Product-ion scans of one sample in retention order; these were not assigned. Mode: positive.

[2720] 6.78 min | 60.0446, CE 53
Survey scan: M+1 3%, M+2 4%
51.4495 / 16
51.7695 / 14
55.3525 / 17
56.2650 / 14
60.0447 / 999

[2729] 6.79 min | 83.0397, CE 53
51.6288 / 736
56.5082 / 999
64.4169 / 975
73.4916 / 927
77.0416 / 933

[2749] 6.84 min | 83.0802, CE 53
63.2729 / 986
74.0964 / 999
75.1026 / 844

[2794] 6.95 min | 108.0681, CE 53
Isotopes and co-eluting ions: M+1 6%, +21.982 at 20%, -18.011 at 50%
50.3991 / 570
51.3422 / 500
62.6544 / 672
67.2920 / 564
75.6852 / 630
92.0017 / 999

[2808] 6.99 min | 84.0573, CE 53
53.0025 / 999
56.0498 / 670

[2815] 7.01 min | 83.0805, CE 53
62.3074 / 999

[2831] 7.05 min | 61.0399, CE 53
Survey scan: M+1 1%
55.8280 / 15
56.5550 / 19
61.0400 / 999

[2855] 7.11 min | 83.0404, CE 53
51.3764 / 643
52.3193 / 731
57.5047 / 961
57.8520 / 802
60.1201 / 805
65.4781 / 890
67.4331 / 745
69.7302 / 919
74.0967 / 999

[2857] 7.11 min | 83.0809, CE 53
57.0703 / 137
61.0287 / 192
74.0599 / 298
74.0965 / 999

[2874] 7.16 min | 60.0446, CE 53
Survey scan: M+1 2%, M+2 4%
60.0447 / 999
60.0811 / 984

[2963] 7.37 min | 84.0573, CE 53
51.0603 / 232
53.0026 / 382
54.0751 / 248
56.0498 / 999

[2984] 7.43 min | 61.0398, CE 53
53.4102 / 13
61.0399 / 999

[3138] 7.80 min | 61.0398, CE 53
51.7779 / 12
57.1980 / 12
59.1759 / 13
61.0399 / 999

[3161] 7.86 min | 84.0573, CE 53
53.0025 / 356
56.0499 / 999
73.0006 / 304

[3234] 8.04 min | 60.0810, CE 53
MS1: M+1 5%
60.0447 / 20
60.0811 / 999

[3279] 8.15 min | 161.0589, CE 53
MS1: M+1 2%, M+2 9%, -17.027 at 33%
60.0002 / 808
63.9397 / 999
65.0096 / 863

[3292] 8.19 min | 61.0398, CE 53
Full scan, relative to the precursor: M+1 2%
51.1817 / 36
51.2434 / 41
55.0396 / 39
61.0399 / 999

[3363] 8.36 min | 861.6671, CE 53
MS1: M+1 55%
60.0811 / 435
104.1071 / 999
861.6693 / 367

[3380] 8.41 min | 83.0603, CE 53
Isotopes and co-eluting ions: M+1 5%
78.2139 / 999

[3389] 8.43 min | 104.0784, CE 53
58.0655 / 254
59.0733 / 51
60.0811 / 999

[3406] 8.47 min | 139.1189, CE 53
92.1103 / 999

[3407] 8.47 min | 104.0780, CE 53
58.0655 / 251
59.0733 / 51
60.0811 / 999

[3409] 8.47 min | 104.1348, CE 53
58.0655 / 266
59.0732 / 52
60.0811 / 999

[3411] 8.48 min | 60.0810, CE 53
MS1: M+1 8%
60.0447 / 128
60.0811 / 999

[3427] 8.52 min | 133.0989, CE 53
86.0965 / 223
87.0998 / 999

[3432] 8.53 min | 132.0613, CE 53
86.0965 / 999

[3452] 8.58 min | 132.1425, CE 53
86.0965 / 999

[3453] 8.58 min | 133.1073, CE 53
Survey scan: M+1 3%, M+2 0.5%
86.0965 / 209
87.0998 / 999

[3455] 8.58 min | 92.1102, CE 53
52.0187 / 270
52.9538 / 136
56.0129 / 155
92.1102 / 999

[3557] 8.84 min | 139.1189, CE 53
74.0867 / 189
92.1103 / 999

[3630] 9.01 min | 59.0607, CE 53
52.8673 / 999

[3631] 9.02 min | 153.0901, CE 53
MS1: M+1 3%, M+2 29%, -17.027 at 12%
59.0607 / 999

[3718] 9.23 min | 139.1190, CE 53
74.0867 / 121
92.1103 / 999

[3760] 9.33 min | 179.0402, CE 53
91.1070 / 819
92.0026 / 598
102.9353 / 411
103.0539 / 593
121.0649 / 999
136.0214 / 627

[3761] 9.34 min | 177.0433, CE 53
57.5878 / 252
60.0813 / 999
66.1117 / 281
81.5916 / 337
93.1968 / 326
97.2089 / 274
136.0619 / 537
143.5763 / 299

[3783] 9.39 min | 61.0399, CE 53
54.0619 / 43
61.0400 / 999

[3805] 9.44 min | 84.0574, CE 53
66.1378 / 999

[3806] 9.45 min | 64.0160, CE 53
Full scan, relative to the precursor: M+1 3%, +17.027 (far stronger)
54.0636 / 320
58.2399 / 286
59.6406 / 339
61.5851 / 310
64.0183 / 999

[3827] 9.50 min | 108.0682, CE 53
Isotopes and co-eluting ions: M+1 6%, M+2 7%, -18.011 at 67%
56.0266 / 279
62.9999 / 999
79.0219 / 294

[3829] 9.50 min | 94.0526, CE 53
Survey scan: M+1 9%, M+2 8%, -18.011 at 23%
52.0187 / 999
67.0418 / 995
92.0020 / 868
94.0532 / 953

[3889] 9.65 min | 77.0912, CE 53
59.0680 / 999
60.0568 / 85
61.0647 / 359
77.0913 / 556

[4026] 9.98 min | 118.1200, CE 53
58.0655 / 999
59.0733 / 440
72.0809 / 82

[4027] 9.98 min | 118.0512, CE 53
58.0655 / 999
59.0733 / 445
72.0809 / 78

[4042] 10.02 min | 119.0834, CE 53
58.0655 / 730
59.0688 / 999
59.0732 / 308
60.0766 / 497
73.0842 / 46

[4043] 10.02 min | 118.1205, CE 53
58.0655 / 999
59.0733 / 466

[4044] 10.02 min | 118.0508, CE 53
58.0655 / 999
59.0733 / 462

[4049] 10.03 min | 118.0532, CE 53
58.0655 / 999
59.0733 / 427

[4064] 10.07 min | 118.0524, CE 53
58.0655 / 999
59.0733 / 457

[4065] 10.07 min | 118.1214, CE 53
58.0655 / 999
59.0733 / 454

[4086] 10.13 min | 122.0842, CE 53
75.0757 / 999
122.0845 / 185

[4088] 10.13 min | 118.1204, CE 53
58.0655 / 999
59.0733 / 462
72.0809 / 72

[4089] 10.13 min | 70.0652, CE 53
68.0498 / 20
70.0653 / 999

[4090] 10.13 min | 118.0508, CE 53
58.0655 / 999
59.0733 / 397
72.0809 / 91

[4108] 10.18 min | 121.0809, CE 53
74.0723 / 999
75.0757 / 194
121.0810 / 211

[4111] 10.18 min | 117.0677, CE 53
70.0653 / 281
71.0686 / 999

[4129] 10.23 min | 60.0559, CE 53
60.0560 / 999
60.0811 / 637

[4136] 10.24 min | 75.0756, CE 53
55.0393 / 10
65.4919 / 10
69.6591 / 10
73.0600 / 13
75.0757 / 999

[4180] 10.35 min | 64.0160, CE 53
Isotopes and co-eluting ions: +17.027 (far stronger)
53.4423 / 259
64.0184 / 999

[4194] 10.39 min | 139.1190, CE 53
74.0868 / 110
92.1104 / 999

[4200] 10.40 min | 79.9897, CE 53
52.0185 / 999
55.3764 / 895
59.7655 / 918
62.3826 / 897
69.9358 / 867
76.2245 / 975

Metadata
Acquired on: Thermo Q Exactive Orbitrap
Study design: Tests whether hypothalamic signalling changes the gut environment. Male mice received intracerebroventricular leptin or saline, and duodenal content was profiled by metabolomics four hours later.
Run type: pooled QC
Sample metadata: treatment group: Quality Control; chromatography: HILIC; Merck SeQuant ZIC-HILIC (150 x 2.1 mm, 5 µm); sample source: Quality Control; material: Duodenum
Dataset: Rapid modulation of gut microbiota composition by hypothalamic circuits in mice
